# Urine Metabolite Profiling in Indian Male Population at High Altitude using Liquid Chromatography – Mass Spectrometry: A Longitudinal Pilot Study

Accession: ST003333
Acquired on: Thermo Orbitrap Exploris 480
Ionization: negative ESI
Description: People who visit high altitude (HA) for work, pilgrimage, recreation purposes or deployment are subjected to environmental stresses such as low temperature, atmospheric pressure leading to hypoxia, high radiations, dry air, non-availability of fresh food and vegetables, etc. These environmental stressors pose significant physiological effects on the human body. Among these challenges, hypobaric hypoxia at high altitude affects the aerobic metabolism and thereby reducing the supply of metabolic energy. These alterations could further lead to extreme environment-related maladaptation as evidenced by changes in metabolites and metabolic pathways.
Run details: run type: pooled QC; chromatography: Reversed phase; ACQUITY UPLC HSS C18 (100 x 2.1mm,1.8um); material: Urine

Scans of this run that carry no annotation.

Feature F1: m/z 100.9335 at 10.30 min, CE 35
mz_values = { 49.9285, 100.9333 };
intensity_values = { 5, 1000 };

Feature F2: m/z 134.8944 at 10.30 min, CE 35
mz_values = { 93.0456, 94.0297, 99.9256, 107.8643 };
intensity_values = { 602, 391, 1000, 290 };

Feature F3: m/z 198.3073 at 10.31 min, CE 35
mz_values = { 160.8416, 162.8386, 163.8389 };
intensity_values = { 393, 1000, 16 };

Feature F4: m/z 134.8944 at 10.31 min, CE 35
mz_values = { 134.8652, 134.8944 };
intensity_values = { 20, 1000 };

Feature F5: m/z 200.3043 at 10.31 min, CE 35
mz_values = { 113.0605, 162.8386, 163.8395, 164.8356, 165.8365 };
intensity_values = { 12, 1000, 13, 871, 24 };

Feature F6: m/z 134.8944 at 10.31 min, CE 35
mz_values = { 59.9848, 93.0344, 94.0296, 99.9256 };
intensity_values = { 406, 388, 473, 1000 };

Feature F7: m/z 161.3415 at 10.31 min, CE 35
mz_values = { 42.9984, 59.0138, 88.8785, 99.0444, 125.8727 };
intensity_values = { 513, 541, 451, 455, 1000 };

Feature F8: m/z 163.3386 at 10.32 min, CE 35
mz_values = { 41.9917, 120.9477, 123.8832 };
intensity_values = { 827, 1000, 972 };

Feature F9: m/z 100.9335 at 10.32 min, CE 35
mz_values = { 83.9308, 100.9333 };
intensity_values = { 7, 1000 };

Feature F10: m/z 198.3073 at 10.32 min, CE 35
mz_values = { 160.8416, 162.8386, 163.8391 };
intensity_values = { 380, 1000, 23 };

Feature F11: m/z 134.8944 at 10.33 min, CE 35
mz_values = { 99.9255, 134.8944 };
intensity_values = { 6, 1000 };

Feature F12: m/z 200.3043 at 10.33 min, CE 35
mz_values = { 162.8386, 163.8388, 164.8357, 165.8363 };
intensity_values = { 1000, 12, 961, 23 };
